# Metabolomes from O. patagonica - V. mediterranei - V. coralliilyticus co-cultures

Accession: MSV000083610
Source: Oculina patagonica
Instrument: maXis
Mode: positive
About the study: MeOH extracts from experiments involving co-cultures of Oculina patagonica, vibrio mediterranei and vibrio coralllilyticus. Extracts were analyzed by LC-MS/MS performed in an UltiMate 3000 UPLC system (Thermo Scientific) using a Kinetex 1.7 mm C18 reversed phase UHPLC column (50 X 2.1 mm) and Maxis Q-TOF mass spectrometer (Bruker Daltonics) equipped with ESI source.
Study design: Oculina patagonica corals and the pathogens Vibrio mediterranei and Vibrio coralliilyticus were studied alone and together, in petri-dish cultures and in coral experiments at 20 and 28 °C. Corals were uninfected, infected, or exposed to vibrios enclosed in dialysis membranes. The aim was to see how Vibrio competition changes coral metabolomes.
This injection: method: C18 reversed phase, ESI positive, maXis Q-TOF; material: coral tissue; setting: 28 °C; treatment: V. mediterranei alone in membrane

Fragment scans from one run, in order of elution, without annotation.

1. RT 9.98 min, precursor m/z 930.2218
930.229 100
355.068 40
356.074 36
357.064 36
358.066 30
281.052 23
223.066 22
430.089 21
361.018 20
431.096 20
299.061 19
300.064 18
343.017 17
241.088 17
286.009 17
285.008 16
268.001 15
360.063 15
225.065 14
301.061 14
448.116 13
359.033 13
149.045 12
374.106 11
373.105 11
297.081 11
371.108 10
359.067 10

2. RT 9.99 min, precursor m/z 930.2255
930.225 100
355.069 86
357.065 72
356.071 65
299.056 58
430.087 51
361.025 45
362.027 40
135.119 34
268.974 34
300.066 31
289.969 30
438.989 30
446.122 30
504.034 29
241.100 28
371.227 28
432.099 27
344.029 26
375.082 26
267.003 25
227.035 25
269.979 24
287.001 24
149.039 24
372.107 23
416.760 23
286.014 23

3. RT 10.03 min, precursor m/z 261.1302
261.128 100
183.089 13
118.973 10
228.891 10
202.861 9
215.102 8
238.879 7
185.103 7
119.954 7
172.971 7
168.095 6
211.883 6
185.991 5
177.131 5
192.915 2

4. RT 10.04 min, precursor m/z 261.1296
261.128 100
135.974 17
230.880 14
115.962 9
174.871 8
221.876 8
220.879 7
217.910 7
210.883 7
228.892 7
203.882 6
118.965 6
228.122 6
133.060 5
206.158 5

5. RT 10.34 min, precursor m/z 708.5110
551.325 100
607.388 94
495.265 89
663.452 81
552.333 63
496.265 51
608.389 50
439.201 29
664.448 29
609.382 12
553.332 11
497.266 9
508.992 8
551.217 8
440.198 7
665.475 7
666.463 7
607.148 6
424.197 6
641.999 6
367.900 6
440.282 5
430.140 5
581.411 5
386.966 5
499.148 5
440.234 5
433.983 5

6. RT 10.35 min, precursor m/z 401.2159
352.678 100
353.678 51
353.178 35
354.205 17
116.972 15
340.004 15
126.970 14
325.146 14
344.657 11
135.974 11
205.162 10
189.960 10
345.662 10
119.972 9
362.082 9
147.115 9
278.078 9
175.018 9
355.178 8
321.978 8
287.119 8
131.974 8
320.972 8
354.170 7
346.163 7
228.002 7
248.093 7
128.948 7

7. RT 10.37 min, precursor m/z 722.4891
685.434 100
495.265 30
551.324 24
607.388 12
496.269 9
608.391 9
552.331 7
686.438 5
664.451 5
663.446 4
439.210 4

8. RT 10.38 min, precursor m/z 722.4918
685.435 100
495.266 17
607.392 13
551.338 12
552.332 9
496.269 9
663.462 8
608.405 7
686.441 6
685.365 4
665.466 4
439.202 3
440.197 3

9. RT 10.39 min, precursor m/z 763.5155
184.074 100
104.101 24
616.976 21
101.131 20
101.070 17
483.048 16
194.939 16
439.034 15
737.394 15
567.967 13
317.921 13
649.257 12
559.508 12
331.962 12
559.426 12
318.849 11
705.048 11
324.996 11
359.846 11
550.008 10
648.381 10
737.307 10
125.045 10
309.108 10
547.000 10
631.020 10
336.987 9
350.130 9

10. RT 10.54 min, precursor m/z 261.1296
261.130 100
105.073 17
206.121 15
153.999 15
202.867 14
203.071 14
161.964 13
200.137 12
226.960 12
233.893 11
205.147 11
195.953 11
190.963 10
117.971 8
187.129 8
196.998 8

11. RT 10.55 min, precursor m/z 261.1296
261.132 100
117.981 19
222.159 18
165.971 16
218.126 14
179.138 14
175.999 13
223.879 12
208.885 11
176.859 11
178.103 11
149.122 9
191.129 9
184.105 9
259.126 5

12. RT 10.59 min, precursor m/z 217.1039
217.103 100
187.123 23
116.974 21
170.069 19
112.908 17
169.946 14
161.181 11
175.113 5

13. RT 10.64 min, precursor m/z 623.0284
623.034 100
540.007 74
477.987 57
393.968 34
558.023 29
173.076 28
475.993 28
539.948 25
246.994 19
403.835 19
175.033 18
620.376 18
128.004 18
288.934 17
214.031 17
342.306 16
495.956 16
225.106 15
344.987 15
147.949 15
175.106 15
412.116 15
290.929 14
352.961 14
193.992 14
433.243 14
158.969 14
187.026 14

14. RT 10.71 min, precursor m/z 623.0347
540.001 100
477.990 56
475.999 41
393.975 34
249.922 33
455.986 30
415.977 29
413.977 27
103.005 25
459.005 24
484.175 23
372.964 23
351.964 22
201.080 22
332.029 21
555.003 21
363.215 21
285.952 20
299.147 20
315.162 20
352.025 20
619.377 20
228.981 19
126.009 19
292.930 18
388.985 18
427.405 18
258.977 18

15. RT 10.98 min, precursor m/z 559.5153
559.520 100
386.999 22
148.978 20
352.069 19
206.047 19
323.171 19
340.150 18
204.993 17
255.923 16
158.964 15
216.922 14
184.976 14
490.962 14
185.896 13
286.992 12
221.917 12
226.961 12
298.054 12
391.029 12
218.988 11
490.431 11
204.019 10
159.030 10
312.878 10
172.983 10
516.983 10
170.961 10
383.012 9

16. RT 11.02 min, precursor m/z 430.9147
158.964 100
429.271 17
162.051 16
319.039 14
118.969 11
230.038 11
319.078 9
363.054 9
371.170 8
287.059 7
278.116 7
230.953 6
389.214 6
371.234 6
201.119 5
294.984 4

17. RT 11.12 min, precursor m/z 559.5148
559.517 100
274.989 17
112.935 16
415.161 15
158.958 13
217.077 12
409.215 12
132.985 12
401.208 11
390.976 11
399.236 10
250.975 10
515.313 10
305.150 9
148.938 9
286.991 9
281.001 8
361.194 8
355.098 8
371.179 8
184.045 8
493.054 7
338.105 7
425.133 7
515.243 6
443.223 6
254.991 5
217.982 4

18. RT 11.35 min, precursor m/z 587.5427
587.550 100
158.964 18
343.212 15
325.174 14
286.840 13
301.000 11
115.963 10
311.934 7
383.959 7
455.000 6
368.921 5
448.709 5
315.197 5

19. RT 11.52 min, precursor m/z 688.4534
406.205 100
688.459 28
618.993 22
408.208 20
271.059 19
293.204 18
217.108 18
130.988 18
226.958 18
686.425 17
589.394 17
360.026 16
572.955 15
489.419 15
107.972 14
351.038 13
217.083 12
172.958 12
378.256 12
578.179 11
617.506 11
607.934 11
162.997 11
220.793 11
245.033 11
540.011 11
182.963 11
470.060 10

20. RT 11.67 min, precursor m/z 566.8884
226.949 100
158.964 67
281.305 20
140.071 19
333.944 19
157.987 18
431.197 16
156.986 14
309.332 14
225.068 13
429.236 13
218.984 13
521.188 13
282.276 11
525.012 11
264.067 10
294.969 10
363.162 10
255.981 10
220.974 8
478.283 8
301.008 7
564.363 6
297.094 5

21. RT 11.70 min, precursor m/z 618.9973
539.999 100
616.596 91
226.939 89
417.002 69
391.228 66
348.993 64
252.039 61
484.174 58
533.978 57
381.014 56
292.050 55
175.035 55
318.979 54
334.231 52
347.004 50
218.996 48
598.013 48
331.212 46
492.994 45
261.143 44
379.004 44
484.978 41
511.153 41
318.000 40
480.990 39
533.080 39
289.943 37
615.538 36

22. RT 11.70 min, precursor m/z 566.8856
226.951 100
117.957 22
500.956 17
325.109 16
310.308 14
564.947 14
254.977 13
115.968 13
441.797 13
293.042 12
158.960 12
363.941 12
228.978 11
564.223 11
294.935 10
496.944 10
385.174 10
481.790 10
565.006 10
499.000 10
132.986 9
565.300 9
156.987 9
225.061 9
430.912 9
345.238 8
495.830 8
311.304 8

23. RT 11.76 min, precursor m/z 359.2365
359.242 100
117.954 16
357.219 16
301.110 13
156.984 12
270.954 10
228.940 10
357.253 5

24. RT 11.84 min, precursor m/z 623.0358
623.037 100
540.006 67
477.981 36
457.973 36
373.972 34
413.966 34
602.017 34
445.249 31
206.968 31
156.984 28
212.092 28
226.953 27
425.874 27
399.106 25
540.994 25
170.949 25
203.062 24
217.077 24
416.973 23
236.980 23
269.940 22
329.957 22
343.221 21
140.973 20
351.959 20
408.149 19
411.972 19
558.027 19

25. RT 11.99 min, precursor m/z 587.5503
587.552 100
388.953 19
189.045 15
205.043 14
300.995 14
585.443 13
181.029 12
262.147 12
569.404 11
184.891 9
367.162 9
522.978 9
247.006 8
568.827 8
547.366 8
504.988 8
502.932 7
299.192 7
516.359 7
584.274 5

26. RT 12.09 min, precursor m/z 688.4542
406.202 100
407.202 22
226.948 7
158.964 6
320.026 6
254.985 5
259.121 5
108.967 5
686.506 5
549.266 5
216.925 5
378.179 5
203.061 5
251.122 4
206.892 4
285.001 4
409.242 4
462.950 4
521.145 4
349.194 4
368.986 4
170.966 4
194.997 4
336.922 4
359.104 4
455.202 4
364.970 4
302.001 4

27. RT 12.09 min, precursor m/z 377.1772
377.177 100
311.148 20
176.075 18
239.054 17
332.174 17
173.083 16
181.026 13
318.987 13
141.069 12
263.858 10
309.050 10
158.973 10
191.061 10

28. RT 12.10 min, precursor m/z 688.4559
406.199 100
688.454 55
407.196 30
384.219 9
408.191 9
685.427 7
250.978 7
112.084 7
560.463 6
384.120 5
216.934 5
246.053 5
417.200 5
434.234 5
529.051 5
296.922 4
310.324 4
346.985 4
406.148 4
607.020 4
315.191 4
686.446 4
534.344 4
162.903 4
282.272 4
170.029 4
310.922 3
284.809 3

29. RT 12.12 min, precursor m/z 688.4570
406.197 100
688.451 52
407.200 17
408.197 8
148.009 5
458.174 4
432.211 4
210.079 4
217.105 4
368.987 3
434.946 3
427.232 3

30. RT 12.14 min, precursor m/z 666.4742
384.217 100
148.002 65
385.223 20
408.199 12
386.208 10
406.204 9
622.022 7
407.194 7
284.833 6
666.467 6
237.222 5
541.474 5
395.071 5
584.515 5
490.133 5
167.097 5
402.218 5
150.995 5
242.845 4
270.154 4
384.178 4
478.910 4
184.956 4
540.476 4
343.907 4
541.342 4
301.011 4
338.971 4

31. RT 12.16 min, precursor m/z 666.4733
148.003 100
384.218 61
622.032 13
293.221 9
402.228 9
663.454 8
395.100 7
302.991 7
216.920 6
130.977 6
184.066 6
371.837 6
141.917 6
202.967 6
394.790 5
397.773 5
361.962 5
623.029 5
278.917 5
366.220 5
356.283 5
367.299 5
406.210 5
339.811 5
147.050 4
226.969 4
385.227 4
253.972 4

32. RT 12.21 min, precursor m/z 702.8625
226.951 100
158.961 25
362.928 17
294.935 11
364.924 3
227.955 3
294.865 3
184.075 3

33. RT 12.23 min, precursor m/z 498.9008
158.964 100
226.953 46
184.891 16
497.284 11
230.867 11
220.956 10
309.835 10
467.312 10
238.111 9
481.299 6
182.888 5
158.936 5

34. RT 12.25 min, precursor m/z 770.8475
226.952 100
184.073 73
362.926 25
158.963 24
185.076 14
294.941 10
485.295 10
498.903 10
574.986 9
459.973 8
767.416 7
120.964 7
186.081 7
439.792 7
294.982 6
482.855 6
566.901 6
567.811 6
430.780 6
456.821 6
706.063 5
210.049 5
557.291 5
669.835 5
369.884 5
357.890 5
428.841 5
572.018 5

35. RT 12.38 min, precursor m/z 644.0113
644.009 100
265.920 25
567.285 22
328.906 21
393.189 20
192.997 19
163.017 17
188.914 16
314.172 15
275.013 15
464.720 15
483.920 14
521.721 14
283.957 14
499.715 13
489.761 13
250.857 13
567.150 12
596.638 12
547.656 12
186.909 12
268.871 12
207.860 11
239.056 11
374.793 11
359.192 11
420.286 11
254.859 11

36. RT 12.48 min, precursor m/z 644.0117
644.011 100
214.913 27
266.904 24
230.886 23
167.038 22
548.882 18
282.880 14
514.650 14
278.087 13
188.918 13
204.894 13
379.806 13
562.667 12
236.929 12
597.215 12
528.808 11
609.610 11
336.876 11
387.764 11
342.030 11
133.967 11
502.668 11
598.185 10
288.114 10
318.866 10
376.801 9
301.906 9
336.804 9

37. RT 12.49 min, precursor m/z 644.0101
644.009 100
230.874 11
207.890 10
332.815 10
603.015 10
160.971 10
214.913 10
322.920 10
110.041 9
302.912 9
444.682 8
542.393 8
595.938 8
347.032 8
194.907 8
132.004 8
244.914 8
274.831 8
268.956 7
323.228 7
340.874 7
470.734 7
436.791 7
493.752 7
451.971 7
156.892 7
475.986 7
538.738 7

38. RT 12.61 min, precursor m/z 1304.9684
701.957 100
703.958 47
1304.982 29
711.959 28
702.968 17
713.950 16
683.932 13
462.719 11
220.937 10
321.920 9
313.874 8
685.925 8
294.871 8
321.896 8
712.939 8
712.048 7
473.097 7
623.018 7
867.018 7
254.843 7
344.904 7
705.970 7
1159.777 7
696.349 7
740.974 7
981.802 6
258.890 6
603.025 6

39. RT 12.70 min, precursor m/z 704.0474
644.019 100
645.012 14
149.941 12
507.141 12
612.665 12
504.883 11
622.039 11
186.993 11
359.259 10
115.977 10
546.894 9
401.896 9
680.697 9
208.972 9
603.040 8
308.863 8
548.655 8
584.682 8
588.668 8
275.220 8
679.007 8
264.878 7
502.803 7
662.948 7
360.841 7
476.691 7
214.921 7
570.905 7

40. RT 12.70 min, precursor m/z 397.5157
115.957 100
133.966 31
298.971 29
287.969 26
256.958 23
318.983 21
204.883 21
268.986 19
277.974 19
307.971 19
301.962 17
115.932 16
393.972 15
325.004 15
113.964 15
131.976 15
292.982 14
116.958 14
192.916 14
203.875 14
367.992 14
394.971 14
308.875 13
175.977 13
318.796 13
154.965 12
357.001 12
229.928 12

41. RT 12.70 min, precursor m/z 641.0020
602.014 100
522.694 61
591.900 48
313.812 45
389.055 45
300.929 42
508.770 40
590.661 33
261.926 33
351.926 30
541.029 30
524.186 30
372.799 29
563.660 29
335.158 28
598.578 28
416.712 27
521.334 27
558.629 27
455.744 25
622.030 22
354.723 22
486.306 22
408.781 19
374.854 16

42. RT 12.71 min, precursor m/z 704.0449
644.011 100
645.018 25
622.047 17
592.361 12
254.859 12
521.544 12
272.333 12
586.542 11
530.639 11
386.769 11
644.068 11
159.089 10
334.850 10
538.666 10
546.690 10
550.955 10
621.720 10
477.977 9
214.901 9
468.746 9
602.036 9
200.917 9
624.011 9
239.871 8
550.646 8
230.893 8
640.678 8
494.190 8

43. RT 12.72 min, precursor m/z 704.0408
644.009 100
645.025 30
622.031 26
304.947 16
214.922 13
296.952 13
383.817 13
489.010 13
207.980 13
602.022 12
514.206 11
440.799 10
494.790 10
599.514 10
690.452 10
549.720 9
298.025 9
537.999 9
548.672 8
695.972 8
588.642 8
603.033 8
363.795 8
260.890 8
278.840 8
677.973 8
440.006 7
256.006 7

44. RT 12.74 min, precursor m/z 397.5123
115.959 100
133.970 69
337.155 26
192.913 21
294.978 20
289.940 19
351.958 19
327.983 18
395.963 18
328.339 18
309.955 17
277.966 16
307.977 16
140.952 16
256.967 16
224.894 15
318.980 15
348.990 15
355.970 15
270.909 15
328.982 15
316.985 14
393.958 14
262.843 14
319.965 14
192.940 14
250.788 14
167.985 13

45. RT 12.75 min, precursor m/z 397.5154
133.968 100
295.975 29
115.957 24
373.967 24
318.982 18
247.924 18
295.867 16
347.002 14
287.972 14
219.080 14
229.922 13
307.962 13
136.048 12
133.922 12
221.956 11
330.887 11
238.882 11
113.960 11
115.987 11
246.909 11
364.825 11
314.851 10
225.936 10
351.964 10
329.157 10
308.976 9
333.948 9
243.929 9

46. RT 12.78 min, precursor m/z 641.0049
602.017 100
491.479 47
602.084 42
579.098 39
514.292 36
395.970 35
304.880 34
493.720 33
639.012 30
515.815 28
492.077 27
240.099 27
264.920 26
362.837 26
326.999 24
501.679 24
442.839 24
598.513 24
536.761 23
412.836 23
486.180 23
522.732 22
464.825 21
328.995 19
622.033 17
375.834 17
464.706 17
488.685 17

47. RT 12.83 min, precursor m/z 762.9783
677.974 100
721.955 46
622.024 39
602.017 36
277.330 30
540.004 24
678.959 24
421.903 20
695.966 20
696.971 17
499.785 16
655.154 16
288.894 15
394.867 15
572.679 15
230.794 15
411.990 14
502.141 14
739.961 14
581.663 13
305.352 13
577.560 13
331.935 13
669.430 13
539.894 13
739.865 12
636.836 12
637.959 12

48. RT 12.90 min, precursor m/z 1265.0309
644.012 100
622.039 31
645.032 17
646.003 14
1214.458 12
740.984 12
544.721 10
1206.285 10
644.183 10
772.399 10
705.972 9
398.831 8
1180.750 8
1205.643 8
1078.522 8
706.962 7
1210.013 7
683.112 7
889.170 6
645.898 6
884.950 4

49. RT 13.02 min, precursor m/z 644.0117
644.015 100
602.028 28
556.333 19
290.983 18
539.995 16
175.049 15
507.909 15
381.907 15
461.301 14
504.752 14
527.149 14
481.765 13
582.034 13
476.720 12
484.792 12
388.732 11
465.710 11
435.976 10
115.960 10
622.037 9
555.970 8
524.018 7
320.793 7
540.190 6
462.664 5

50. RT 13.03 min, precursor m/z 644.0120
644.012 100
524.705 17
562.021 17
95.978 16
373.971 15
641.004 12
515.815 12
378.834 12
483.763 11
498.018 11
516.704 11
187.006 11
391.853 11
454.995 10
639.973 10
172.959 9
602.033 9
421.738 9
412.016 9
248.972 7
489.796 6
473.695 5

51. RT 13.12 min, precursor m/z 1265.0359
644.016 100
718.636 12
645.019 11
652.804 11
606.522 9
577.754 9
622.037 9
1172.422 9
643.913 8
846.790 7
998.943 7
1245.646 5
643.010 4
1031.596 4
